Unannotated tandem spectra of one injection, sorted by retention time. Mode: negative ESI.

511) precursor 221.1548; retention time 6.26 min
(220.1478,1673) (221.1539,9999).

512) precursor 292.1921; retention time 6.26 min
(218.0930,1831) (220.0996,1252) (221.1536,4145) (235.1215,9999) (236.1060,1927) (236.1211,1494).

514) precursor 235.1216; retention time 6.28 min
(177.0906,9999) (207.1379,2217) (218.0884,2486) (218.0979,3567) (220.0975,2108) (235.1220,5620).

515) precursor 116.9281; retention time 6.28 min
(100.9269,2254) (116.9288,9999).

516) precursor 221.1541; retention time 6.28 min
(156.9441,2702) (221.1535,9999).

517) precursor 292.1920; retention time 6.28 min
(177.0941,906) (220.1446,1614) (221.1534,1712) (222.1546,748) (235.1199,9999) (236.1046,1200).

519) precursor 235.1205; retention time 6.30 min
(177.0886,7550) (177.0936,7958) (217.0876,9999).

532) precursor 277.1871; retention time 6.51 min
(277.1860,9999).

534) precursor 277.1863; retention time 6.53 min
(277.1822,9999).

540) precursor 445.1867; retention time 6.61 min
(277.1807,9999).

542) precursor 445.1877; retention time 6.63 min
(281.8456,9999) (298.1580,9999) (311.2000,8886).

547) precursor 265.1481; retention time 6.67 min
(265.1481,9999).

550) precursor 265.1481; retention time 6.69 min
(265.1475,9999).

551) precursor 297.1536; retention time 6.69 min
(183.0142,1455) (297.1514,9999).

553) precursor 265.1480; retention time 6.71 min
(265.1462,9999).

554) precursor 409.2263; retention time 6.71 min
(409.2278,9999).

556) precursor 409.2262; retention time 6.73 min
(409.2258,9999).

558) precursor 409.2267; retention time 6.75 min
(116.9281,1077) (409.2265,9999).

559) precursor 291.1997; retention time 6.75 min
(221.1541,4936) (291.1987,9999).

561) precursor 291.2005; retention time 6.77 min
(291.1991,9999).

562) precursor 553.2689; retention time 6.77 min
(260.9566,1568) (553.2684,9999).

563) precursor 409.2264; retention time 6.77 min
(409.2267,9999).

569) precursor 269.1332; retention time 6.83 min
(269.1339,9999).

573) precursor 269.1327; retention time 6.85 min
(269.2133,9999).

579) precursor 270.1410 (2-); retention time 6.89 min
(188.9397,1952) (206.9507,1077) (225.2236,976) (228.9338,1825) (270.1406,9999) (271.6414,735) (441.2948,507) (443.3208,2408).

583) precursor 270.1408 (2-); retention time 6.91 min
(126.9039,420) (188.9380,1102) (206.9495,967) (228.9294,547) (270.1410,9999) (271.6434,483) (442.3118,317) (443.3205,1316) (498.6649,293).

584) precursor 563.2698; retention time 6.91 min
(311.1700,4172) (563.2675,9999).

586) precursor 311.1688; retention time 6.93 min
(183.0132,1152) (311.1678,9999).

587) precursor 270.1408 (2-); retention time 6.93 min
(188.9379,1028) (206.9516,733) (228.9302,1116) (270.1408,9999) (443.3209,2156) (444.3203,449).

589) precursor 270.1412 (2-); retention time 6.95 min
(188.9410,2131) (228.9321,1402) (270.1410,9999) (271.6432,426) (272.8746,453) (443.3210,1776) (444.3259,906) (476.5410,515).

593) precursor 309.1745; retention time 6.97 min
(183.0108,3613) (309.1744,9999).

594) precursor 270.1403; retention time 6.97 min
(193.0521,3508) (270.1376,9999).

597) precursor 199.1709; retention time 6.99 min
(199.1714,9999).

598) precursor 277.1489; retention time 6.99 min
(156.9379,9999).

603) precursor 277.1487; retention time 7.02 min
(277.1518,9999).

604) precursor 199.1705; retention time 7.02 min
(199.1723,9999).

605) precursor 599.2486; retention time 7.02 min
(126.9048,5000) (182.9995,7631) (246.9947,7631) (303.0175,5395) (321.0336,9999) (361.0200,7895) (381.1643,5131) (423.1781,8158).

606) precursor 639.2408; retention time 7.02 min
(401.0100,9999).

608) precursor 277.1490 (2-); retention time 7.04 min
(217.1117,296) (258.8651,343) (274.1882,303) (277.1480,9999) (278.6523,870) (457.3356,1454).

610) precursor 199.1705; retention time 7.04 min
(199.1703,9999).

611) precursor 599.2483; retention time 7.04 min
(182.9973,2115) (204.9771,5048) (246.9900,2549) (303.0174,4182) (321.0279,2403) (423.1791,9999).

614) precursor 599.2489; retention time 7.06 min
(182.9978,6840) (204.9794,5790) (246.9896,3596) (303.0111,4560) (381.1707,3244) (423.1801,9999) (581.2435,4035).

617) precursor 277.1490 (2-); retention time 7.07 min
(270.7157,245) (274.1808,198) (277.1486,9999) (445.7112,230) (457.3352,817) (458.3437,180) (472.8865,148).

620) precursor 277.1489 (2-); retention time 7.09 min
(274.1846,113) (277.1493,9999) (278.6545,154) (279.1512,289) (457.3358,986) (458.3357,285) (459.3437,109) (474.0477,81).

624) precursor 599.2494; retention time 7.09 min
(182.9970,6196) (231.0008,4130) (246.9910,9999) (277.1493,9130) (303.0162,4348) (321.0248,5654) (381.1711,8695) (423.1781,8910) (424.1842,4672).

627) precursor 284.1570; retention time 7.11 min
(284.1554,9999).

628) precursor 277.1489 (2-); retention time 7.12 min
(274.1796,110) (277.1494,9999) (278.6496,458) (279.1448,134) (279.6463,136) (432.0918,108) (441.3105,102) (457.3342,1095) (458.3404,324) (486.7919,106).

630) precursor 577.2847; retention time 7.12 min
(243.1937,353) (299.0451,9999) (300.0493,1470) (339.0383,549) (512.2454,577) (577.2881,2678).

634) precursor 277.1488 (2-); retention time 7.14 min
(277.1497,9999) (278.6507,289) (399.9559,162) (457.3358,1313) (458.3394,184) (459.3316,168) (459.3516,146).

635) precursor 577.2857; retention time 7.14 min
(299.0447,9999) (300.0458,1639) (339.0409,701) (577.2859,2066).

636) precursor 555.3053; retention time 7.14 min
(225.0067,1640) (326.9810,1109) (471.1949,1478) (475.3465,9999) (476.3491,3717) (477.3630,1086).

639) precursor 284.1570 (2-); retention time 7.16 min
(178.9050,457) (188.9389,539) (238.8865,434) (284.1566,9999) (287.2232,3176) (471.3510,1617) (472.3567,926) (510.3371,469).

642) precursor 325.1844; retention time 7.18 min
(183.0104,1092) (325.1842,9999).

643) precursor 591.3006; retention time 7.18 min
(253.0949,1444) (349.2375,1063) (454.2027,1417) (591.3028,9999).

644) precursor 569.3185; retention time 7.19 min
(489.3613,9999) (490.3631,4094).

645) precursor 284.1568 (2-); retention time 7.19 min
(188.9405,120) (241.2189,374) (284.1567,9999) (287.2221,753) (471.3535,1119) (472.3543,231) (489.1320,131) (531.4776,194).

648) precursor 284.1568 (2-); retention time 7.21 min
(141.0892,112) (146.2211,98) (265.2133,130) (284.1563,9999) (285.6571,334) (286.1523,177) (287.2231,696) (471.3536,743) (472.3575,286) (477.4055,125).

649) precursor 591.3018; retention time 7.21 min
(591.3018,9999).

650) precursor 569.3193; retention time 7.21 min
(489.3622,9999) (490.3637,3012) (506.8271,865).

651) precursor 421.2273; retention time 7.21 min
(421.2257,9999).

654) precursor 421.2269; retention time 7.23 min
(343.2594,2162) (421.2293,9999).

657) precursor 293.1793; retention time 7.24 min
(221.1532,3745) (293.1784,9999).

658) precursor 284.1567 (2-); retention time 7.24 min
(113.0977,146) (157.8496,146) (241.2165,205) (284.1568,9999) (285.6571,355) (287.2242,1196) (471.3538,684) (472.3511,348).

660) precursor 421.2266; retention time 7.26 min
(101.0224,1182) (421.2274,9999).

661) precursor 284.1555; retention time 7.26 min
(266.2219,699) (284.1555,9999).

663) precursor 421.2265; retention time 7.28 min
(421.2265,9999).

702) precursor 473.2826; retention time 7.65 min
(126.9057,1111) (473.2849,9999).

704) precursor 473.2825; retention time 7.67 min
(473.1809,1166) (473.2835,9999).

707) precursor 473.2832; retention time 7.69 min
(473.2838,9999) (473.3854,2323).

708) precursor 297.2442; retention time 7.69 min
(279.2335,5165) (297.2452,9999).

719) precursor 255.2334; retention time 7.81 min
(255.2330,9999).

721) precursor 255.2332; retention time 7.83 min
(255.2323,9999).

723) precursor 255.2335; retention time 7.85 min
(255.2329,9999).

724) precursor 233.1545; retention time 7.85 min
(233.1547,9999).

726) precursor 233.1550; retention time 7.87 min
(233.1559,9999).

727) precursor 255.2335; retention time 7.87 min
(116.9312,526) (255.2324,9999).

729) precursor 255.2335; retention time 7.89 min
(255.2335,9999).

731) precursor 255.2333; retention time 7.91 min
(255.2341,9999).

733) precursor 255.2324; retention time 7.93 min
(255.2330,9999).

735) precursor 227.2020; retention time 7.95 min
(227.2024,9999).

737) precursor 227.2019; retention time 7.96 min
(188.9382,702) (227.2016,9999).

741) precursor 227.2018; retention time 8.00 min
(122.9704,666) (227.2017,9999).

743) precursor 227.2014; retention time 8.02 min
(227.2019,9999).

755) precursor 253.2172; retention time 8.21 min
(253.2142,9999).

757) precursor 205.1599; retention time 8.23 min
(205.1595,9999).

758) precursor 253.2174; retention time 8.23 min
(253.2184,9999).

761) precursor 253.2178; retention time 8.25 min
(253.2157,9999).

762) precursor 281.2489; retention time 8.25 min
(281.2521,9999).

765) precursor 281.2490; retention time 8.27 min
(281.2478,9999).

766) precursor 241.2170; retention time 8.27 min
(222.0668,4301) (241.2184,9999).

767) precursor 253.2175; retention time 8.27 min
(253.2163,9999).

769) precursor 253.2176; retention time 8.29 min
(203.6004,998) (253.2170,9999).

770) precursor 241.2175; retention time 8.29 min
(241.2168,9999).

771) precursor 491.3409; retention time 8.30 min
(491.3405,9999).

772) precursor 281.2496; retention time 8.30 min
(281.2501,9999).

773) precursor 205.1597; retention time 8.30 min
(189.1282,335) (205.1593,9999).

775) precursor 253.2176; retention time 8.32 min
(235.2064,452) (253.2183,9999).

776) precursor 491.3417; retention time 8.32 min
(430.2404,818) (491.3410,9999).

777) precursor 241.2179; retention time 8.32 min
(220.8978,1141) (241.2174,9999).

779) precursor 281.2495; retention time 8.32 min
(281.2484,9999).

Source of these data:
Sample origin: Asparagopsis taxiformis
Instrument: Bruker timsTOF
Preparation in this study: Freeze-dried biomass extracted with DCM:MeOH 2:1, fractionated by VLC (B', D', F', H', I'); Kinetex C18 reversed phase, water/acetonitrile with formic acid gradient, timsTOF Pro 2, negative ESI, DDA.
Run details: time: Spring; sampling year: 2022; material: gametophyte thalli; temp: 18; sample source: sample
Project: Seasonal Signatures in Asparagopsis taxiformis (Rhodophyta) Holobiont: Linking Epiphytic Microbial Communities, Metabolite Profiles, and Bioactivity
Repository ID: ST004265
